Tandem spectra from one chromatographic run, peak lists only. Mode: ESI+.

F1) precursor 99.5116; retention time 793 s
{"masses": [97.009, 88.004, 98.005, 78.997, 93.003, 86.999, 75.935, 90.948, 88.999, 90.008],
 "heights": [100, 51, 22, 22, 11, 10, 6, 6, 5, 5]}

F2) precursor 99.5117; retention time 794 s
{"masses": [97.009, 89.002, 88.001, 87.003, 98.007, 96.009, 85.996, 74.936, 78.995, 90.000, 91.009],
 "heights": [100, 37, 26, 22, 21, 16, 10, 10, 9, 8, 7]}

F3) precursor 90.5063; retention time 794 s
{"masses": [88.003, 87.003, 89.000, 78.996, 83.995],
 "heights": [100, 36, 15, 9, 4]}

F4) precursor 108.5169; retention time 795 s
{"masses": [96.006, 87.003, 98.016, 95.011, 100.010, 99.946, 88.005, 98.951, 93.954, 104.998, 91.902, 97.951, 90.902],
 "heights": [100, 67, 31, 27, 25, 19, 19, 17, 14, 14, 12, 11, 10]}

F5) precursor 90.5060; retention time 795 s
{"masses": [88.003, 87.003, 89.001, 77.999, 78.999],
 "heights": [100, 70, 14, 12, 11]}

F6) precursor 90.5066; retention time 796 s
{"masses": [87.004, 88.003, 78.999, 77.997, 89.002, 83.995],
 "heights": [100, 84, 17, 10, 10, 5]}

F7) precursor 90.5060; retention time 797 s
{"masses": [87.003, 88.004, 77.998, 89.003, 78.997],
 "heights": [100, 48, 17, 10, 8]}

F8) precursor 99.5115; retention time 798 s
{"masses": [97.009, 88.003, 87.005, 77.998, 89.002, 96.010, 98.010, 87.027, 87.098, 79.000, 79.996],
 "heights": [100, 95, 52, 29, 25, 14, 14, 9, 7, 6, 6]}

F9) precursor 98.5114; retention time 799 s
{"masses": [87.004, 96.008, 97.009, 88.004, 77.998, 89.001, 90.941, 95.017, 93.001, 74.944, 87.035, 90.008, 86.006, 87.897],
 "heights": [100, 90, 70, 33, 27, 23, 14, 14, 13, 10, 9, 8, 7, 5]}

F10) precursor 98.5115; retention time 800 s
{"masses": [96.010, 97.008, 87.003, 88.003, 79.000, 77.998, 86.003, 76.997, 86.015, 90.942, 80.000, 95.984, 92.944, 88.997, 87.044],
 "heights": [100, 43, 33, 28, 19, 17, 10, 7, 7, 6, 6, 6, 5, 5, 4]}

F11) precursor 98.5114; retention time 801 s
{"masses": [87.004, 96.009, 97.010, 77.999, 88.004, 86.007, 90.949, 77.001, 78.997],
 "heights": [100, 63, 21, 20, 15, 7, 5, 4, 4]}

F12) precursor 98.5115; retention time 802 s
{"masses": [87.004, 96.009, 97.009, 77.997, 86.005, 90.945, 88.003, 82.995],
 "heights": [100, 60, 16, 16, 6, 6, 6, 4]}

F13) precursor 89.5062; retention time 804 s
{"masses": [87.004, 77.998, 86.006],
 "heights": [100, 14, 4]}

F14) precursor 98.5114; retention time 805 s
{"masses": [87.004, 96.008, 77.998, 95.010, 88.003, 86.004, 88.022],
 "heights": [100, 69, 13, 8, 7, 7, 6]}

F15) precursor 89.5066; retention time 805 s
{"masses": [87.003, 77.998, 86.006],
 "heights": [100, 13, 7]}

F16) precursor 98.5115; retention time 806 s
{"masses": [87.004, 96.009, 86.006, 77.999],
 "heights": [100, 63, 17, 14]}

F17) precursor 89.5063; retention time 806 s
{"masses": [87.003, 77.999, 86.006],
 "heights": [100, 11, 6]}

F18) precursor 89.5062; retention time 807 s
{"masses": [87.003, 77.998, 86.006],
 "heights": [100, 13, 5]}

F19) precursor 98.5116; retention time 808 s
{"masses": [87.004, 96.008, 77.999, 97.008, 86.006, 77.001],
 "heights": [100, 93, 21, 13, 6, 4]}

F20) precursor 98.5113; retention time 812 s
{"masses": [87.003, 96.009, 78.001, 74.973, 88.004, 86.004, 81.959, 96.112],
 "heights": [100, 57, 12, 10, 9, 8, 8, 7]}

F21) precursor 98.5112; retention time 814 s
{"masses": [87.003, 96.008, 95.010, 77.998, 79.018, 97.009, 86.006, 82.065],
 "heights": [100, 67, 32, 30, 22, 22, 20, 13]}

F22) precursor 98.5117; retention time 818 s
{"masses": [87.004, 86.006, 96.006, 95.012, 77.999],
 "heights": [100, 29, 21, 12, 10]}

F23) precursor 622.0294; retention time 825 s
{"masses": [622.028, 540.015, 164.961, 430.954, 272.939, 404.789, 288.920, 247.927, 98.920, 125.030, 248.911, 228.898, 568.949, 206.972, 250.979, 371.886, 80.946, 342.854, 393.970, 540.813, 270.914, 191.024, 378.717, 589.679, 260.839, 499.905, 373.883, 455.991],
 "heights": [100, 13, 12, 12, 11, 10, 10, 9, 9, 8, 8, 8, 8, 8, 8, 8, 7, 7, 7, 7, 7, 7, 7, 7, 6, 6, 6, 6]}

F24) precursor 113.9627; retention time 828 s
{"masses": [113.961, 90.944],
 "heights": [100, 8]}

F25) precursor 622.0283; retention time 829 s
{"masses": [622.027, 270.985, 498.657, 539.997, 204.972, 271.914, 305.957, 560.810, 592.744, 449.990, 557.882, 256.864, 416.947, 460.747, 475.983, 290.919, 393.983, 421.661, 617.770, 185.949, 289.942, 311.939, 373.954, 452.891, 558.024, 192.884, 286.707, 304.976],
 "heights": [100, 12, 11, 11, 10, 9, 7, 7, 7, 7, 7, 6, 6, 6, 6, 6, 6, 6, 6, 6, 6, 6, 6, 6, 6, 5, 5, 5]}

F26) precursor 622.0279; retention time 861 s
{"masses": [622.033, 540.009, 455.997, 477.992, 171.978, 272.950, 393.969, 243.945, 224.923, 434.898, 532.735, 246.974, 245.937, 290.931, 391.966, 533.999, 501.825, 457.995, 174.957, 208.957, 322.311, 351.954, 558.028, 558.136, 382.788, 478.028, 295.848, 542.021],
 "heights": [100, 11, 7, 7, 5, 5, 5, 4, 4, 4, 4, 3, 3, 3, 3, 3, 3, 3, 2, 2, 2, 2, 2, 2, 2, 2, 2, 2]}

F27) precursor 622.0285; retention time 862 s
{"masses": [622.030, 393.964, 540.005, 247.945, 457.984, 270.008, 596.461, 175.035, 165.950, 241.943, 413.973, 558.070, 204.935, 413.793, 182.968, 246.918, 477.998, 371.963, 541.052, 455.985, 165.003, 227.929, 229.919, 284.912, 320.751, 373.962, 477.963, 580.722],
 "heights": [100, 16, 11, 10, 8, 8, 7, 7, 6, 6, 6, 6, 6, 6, 5, 5, 5, 5, 5, 5, 5, 5, 4, 4, 4, 4, 4, 4]}

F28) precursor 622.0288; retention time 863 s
{"masses": [622.027, 539.994, 477.993, 246.916, 455.983, 309.943, 413.985, 329.954, 452.838, 475.996, 278.907, 352.982, 370.827, 267.949, 457.897, 242.793, 269.939, 274.928, 182.972, 214.927, 558.015, 230.926, 262.945, 254.926, 322.913, 331.959, 349.975, 561.534],
 "heights": [100, 14, 10, 8, 8, 7, 6, 6, 6, 6, 6, 6, 6, 5, 5, 4, 4, 4, 4, 4, 4, 4, 4, 4, 4, 4, 4, 4]}

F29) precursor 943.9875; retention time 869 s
{"masses": [943.985, 727.453, 635.931, 726.638, 745.596, 712.545, 455.677, 475.689, 764.448, 589.545, 621.637, 888.838, 635.085],
 "heights": [100, 10, 7, 7, 7, 7, 6, 5, 5, 5, 5, 5, 4]}

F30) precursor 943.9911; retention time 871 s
{"masses": [943.980, 638.832, 500.976, 686.558, 300.897, 261.965, 417.843, 628.682, 788.675, 252.819, 325.270, 674.845, 422.922, 838.666, 941.731],
 "heights": [100, 14, 11, 9, 9, 8, 7, 6, 6, 6, 6, 6, 5, 5, 5]}

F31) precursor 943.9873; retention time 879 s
{"masses": [943.990, 652.630, 564.771, 512.765, 860.645, 739.633, 115.029, 160.182, 600.782, 687.545, 856.439, 904.510, 124.040, 294.002, 793.780, 802.636, 850.587, 596.934, 295.916, 324.733, 851.523, 896.665, 469.917, 618.714, 930.672],
 "heights": [100, 11, 11, 9, 9, 8, 8, 7, 7, 7, 6, 6, 6, 6, 6, 5, 5, 5, 5, 5, 4, 4, 4, 4, 4]}

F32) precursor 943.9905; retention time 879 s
{"masses": [943.987, 356.953, 926.888, 791.492, 529.738, 866.443, 732.672],
 "heights": [100, 9, 7, 5, 5, 4, 4]}

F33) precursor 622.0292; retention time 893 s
{"masses": [622.030, 540.005, 413.972, 331.947, 183.958, 438.945, 229.989, 551.481, 290.001, 541.999, 289.945, 351.960, 200.974, 227.991, 248.949, 224.976, 245.952, 556.584, 247.935, 168.006, 243.942, 267.826, 311.948, 582.844, 195.910, 254.921, 334.806, 420.897],
 "heights": [100, 11, 10, 8, 7, 7, 7, 6, 6, 5, 5, 5, 4, 4, 4, 4, 4, 4, 4, 4, 4, 4, 4, 4, 4, 4, 4, 4]}

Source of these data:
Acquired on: maXis
Study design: Standards and controls accompanying a study of the metabolome of Belizean sediment. The runs include pure compound standards, a resin blank and sediment extracts made with different solvents.
Run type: standard
Material: erucamide
Method: maXis
Project: Standards and Controls Relating to Belizean Sediment Metabolome Analysis
MassIVE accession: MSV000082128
